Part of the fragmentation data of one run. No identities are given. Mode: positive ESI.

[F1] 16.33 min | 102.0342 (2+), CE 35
56.966:34
58.066:7
60.958:100
67.511:10
74.061:18
74.097:16
76.516:7
79.018:40
88.024:30
97.008:28

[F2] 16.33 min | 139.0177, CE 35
56.966:100
66.895:7
82.866:9
97.992:11
109.954:8
116.002:22
118.068:9
134.013:14

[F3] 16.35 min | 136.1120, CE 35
121.089:2
136.112:100

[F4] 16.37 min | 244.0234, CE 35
100.025:41
118.035:32
179.981:47
197.992:100
202.997:19
215.079:17
215.957:20
221.008:18
233.967:25
238.972:20

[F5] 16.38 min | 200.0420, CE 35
132.966:21
136.000:73
150.977:27
152.974:24
154.010:75
159.015:65
177.026:100
194.925:46
194.986:73
200.042:22

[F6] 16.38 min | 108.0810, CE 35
52.059:2
60.899:2
66.040:2
75.903:2
76.085:2
82.974:2
108.081:100

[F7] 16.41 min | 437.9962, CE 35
133.121:29
154.945:29
163.013:29
173.811:29
219.862:100
223.845:32
234.753:34
238.772:34
274.960:41
428.377:29

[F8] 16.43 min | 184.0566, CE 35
86.097:47
119.988:24
125.000:36
136.996:21
137.998:100
155.007:31
156.008:80
161.013:31
161.041:37
179.024:44

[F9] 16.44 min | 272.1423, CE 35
57.084:65
95.912:58
226.903:66
237.933:64
254.247:100

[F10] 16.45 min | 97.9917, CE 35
56.966:100
74.976:1

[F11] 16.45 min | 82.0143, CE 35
56.966:6
58.999:3
61.942:2
62.025:4
68.941:2
71.030:100
77.009:11
80.035:25
82.014:12

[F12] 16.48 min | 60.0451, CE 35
60.045:100
60.058:27
60.064:80

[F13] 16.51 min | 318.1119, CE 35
230.033:15
248.044:44
254.033:22
270.064:20
272.080:16
288.075:20
290.090:82
295.096:79
313.106:100
318.112:16

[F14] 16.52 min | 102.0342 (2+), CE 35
56.966:38
60.958:100
67.511:15
70.013:6
74.061:17
74.097:14
76.516:5
79.018:49
88.024:29
97.008:28

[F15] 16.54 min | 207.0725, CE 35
98.949:19
100.025:47
102.022:24
117.056:21
118.035:28
143.030:100
161.041:54
166.046:24
168.048:20
180.960:17

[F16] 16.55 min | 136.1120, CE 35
121.089:2
136.112:100

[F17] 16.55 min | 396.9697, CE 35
59.061:39
78.024:40
192.989:100
211.000:56
216.005:86
219.966:41
225.739:69
234.016:69
245.765:41
377.410:56

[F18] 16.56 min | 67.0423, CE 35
67.030:100
67.038:23

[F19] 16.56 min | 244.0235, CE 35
100.025:31
118.035:25
179.981:41
197.992:100
202.997:17
215.956:23
221.008:18
233.967:21
238.934:10
238.972:19

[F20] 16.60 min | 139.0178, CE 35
56.966:100
83.098:8
87.042:8
97.992:18
116.002:19
126.849:9
134.013:19

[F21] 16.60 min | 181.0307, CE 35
116.989:5
134.999:89
153.009:100
155.014:2
158.015:34
176.025:49
181.031:2

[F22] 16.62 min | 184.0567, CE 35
86.097:49
119.988:22
125.000:33
135.062:23
137.998:100
155.007:40
156.008:78
161.014:28
161.041:43
179.024:43

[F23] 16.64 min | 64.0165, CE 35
51.221:100
58.081:83
60.888:100
60.922:85

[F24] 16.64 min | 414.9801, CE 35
83.038:30
89.989:29
119.086:100
135.122:29
251.981:80
386.896:44
400.300:33

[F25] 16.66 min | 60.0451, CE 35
60.045:100
60.058:25
60.064:77

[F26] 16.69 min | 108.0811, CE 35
61.727:2
108.081:100

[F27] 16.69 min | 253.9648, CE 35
66.907:6
76.059:6
110.913:5
139.909:6
212.938:95
230.949:100
231.067:5
248.947:57
249.078:12
253.965:14

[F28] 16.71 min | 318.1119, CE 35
230.033:15
248.044:42
254.033:20
270.064:19
272.080:17
288.075:18
290.090:83
295.096:70
313.106:100
318.112:15

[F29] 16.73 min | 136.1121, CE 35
121.089:2
136.112:100

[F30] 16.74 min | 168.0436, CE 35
84.012:6
102.022:83
120.033:67
122.012:33
125.038:6
140.022:13
145.028:100
163.020:10
163.038:33
168.044:11

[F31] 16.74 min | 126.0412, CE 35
85.051:23
100.025:15
101.025:55
102.022:100
103.026:66
109.005:16
119.036:40
120.033:54
121.015:71
121.036:50

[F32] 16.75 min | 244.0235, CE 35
100.025:42
118.035:26
179.981:47
197.992:100
202.997:15
215.957:16
221.008:22
233.967:19
238.935:9
238.972:20

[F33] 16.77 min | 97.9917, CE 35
56.966:100
74.976:1

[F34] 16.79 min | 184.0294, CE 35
86.097:41
117.051:24
119.988:28
125.000:26
137.998:100
155.007:33
156.008:72
161.013:29
161.041:35
179.024:38

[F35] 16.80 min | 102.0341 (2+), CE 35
56.966:42
60.958:100
67.511:15
74.061:25
74.097:17
76.516:9
79.019:51
88.024:36
97.008:33
120.024:7

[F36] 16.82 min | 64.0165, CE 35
60.743:96
61.307:100
62.049:87

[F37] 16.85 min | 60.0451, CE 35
60.045:100
60.058:25
60.064:75

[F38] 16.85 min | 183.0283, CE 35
118.986:3
134.999:2
136.000:4
136.996:77
153.009:3
154.010:4
155.007:100
160.012:31
178.023:48
183.028:3

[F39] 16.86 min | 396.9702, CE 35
133.844:14
192.990:44
210.999:19
214.851:39
214.864:100
216.005:29
234.016:29
326.887:18
370.902:14
373.150:14

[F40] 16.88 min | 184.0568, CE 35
86.097:50
119.988:24
125.000:32
136.996:34
137.998:100
155.007:31
156.008:85
161.013:26
161.041:36
179.024:37

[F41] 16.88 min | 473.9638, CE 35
72.887:10
72.967:7
144.091:8
195.121:8
196.967:8
214.274:100
222.962:8
227.156:8
244.063:8
301.977:15

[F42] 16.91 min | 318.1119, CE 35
230.033:13
248.044:39
254.033:23
270.064:19
272.044:14
272.079:17
288.075:16
290.090:77
295.096:69
313.106:100

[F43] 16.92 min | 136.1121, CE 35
121.089:2
136.112:100

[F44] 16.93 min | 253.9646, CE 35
55.000:5
62.042:5
126.840:6
157.888:5
196.125:5
212.938:100
230.949:94
234.157:6
248.947:61
253.965:17

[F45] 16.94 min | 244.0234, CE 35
100.025:32
118.035:28
179.981:42
197.992:100
202.997:19
215.956:22
221.008:24
233.967:24
238.935:8
238.972:19

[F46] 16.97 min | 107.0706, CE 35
58.895:84
61.961:71
91.054:100
103.928:87

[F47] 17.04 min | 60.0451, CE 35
60.045:100
60.058:21
60.064:64

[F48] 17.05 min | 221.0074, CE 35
100.025:21
118.035:30
156.981:26
162.099:38
174.992:48
179.981:24
194.941:100
197.992:56
198.001:22
212.951:22

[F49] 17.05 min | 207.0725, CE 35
62.081:15
100.011:14
100.025:24
115.003:14
118.035:19
143.030:100
161.040:33
164.147:14
198.971:21

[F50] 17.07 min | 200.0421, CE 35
132.966:18
136.000:70
150.977:33
151.978:15
152.974:19
154.010:87
159.016:60
177.026:100
194.925:22
194.987:67

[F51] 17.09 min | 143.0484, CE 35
60.958:17
95.049:21
102.022:16
118.035:26
119.988:23
120.024:69
120.032:22
136.046:19
137.998:100
138.034:17

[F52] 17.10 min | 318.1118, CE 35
230.033:14
248.044:44
254.033:29
270.065:21
272.080:16
288.075:18
290.090:85
295.096:75
313.106:100
318.112:16

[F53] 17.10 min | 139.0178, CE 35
52.068:8
53.051:8
56.966:100
66.891:8
67.069:10
92.982:9
97.992:16
116.002:22
134.013:19

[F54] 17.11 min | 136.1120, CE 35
121.089:2
136.112:100

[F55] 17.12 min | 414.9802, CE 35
76.879:23
119.086:100
188.849:24
251.980:54
254.975:25
271.196:28
274.997:29
321.048:26
344.884:25
391.929:27

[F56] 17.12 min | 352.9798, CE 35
82.891:16
88.079:14
95.110:15
101.946:15
192.989:100
211.000:78
216.006:83
234.016:60
239.020:29
307.992:16

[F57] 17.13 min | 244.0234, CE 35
100.025:28
118.035:25
179.981:45
197.992:100
202.997:18
215.956:24
221.008:19
233.967:26
238.934:12
238.972:19

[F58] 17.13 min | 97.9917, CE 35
56.966:100
74.976:1

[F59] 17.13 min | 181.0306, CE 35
116.989:6
134.999:91
153.009:100
155.014:1
158.015:33
176.025:53
181.031:3

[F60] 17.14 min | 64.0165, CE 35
57.037:94
57.403:100
62.018:90

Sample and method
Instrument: Q Exactive
Study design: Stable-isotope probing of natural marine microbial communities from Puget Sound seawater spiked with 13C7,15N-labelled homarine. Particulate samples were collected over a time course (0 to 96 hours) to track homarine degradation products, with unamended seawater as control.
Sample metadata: method: HILIC positive mode DDA; dose: 90 nM; setting: Puget Sound seawater, 8 m depth, summer; time: 96 hours; treatment: 13C7,15N-labelled homarine; latitude and longitude as deposited: 48.15 N, 123.01 W; material: marine particulate matter on filter
Study: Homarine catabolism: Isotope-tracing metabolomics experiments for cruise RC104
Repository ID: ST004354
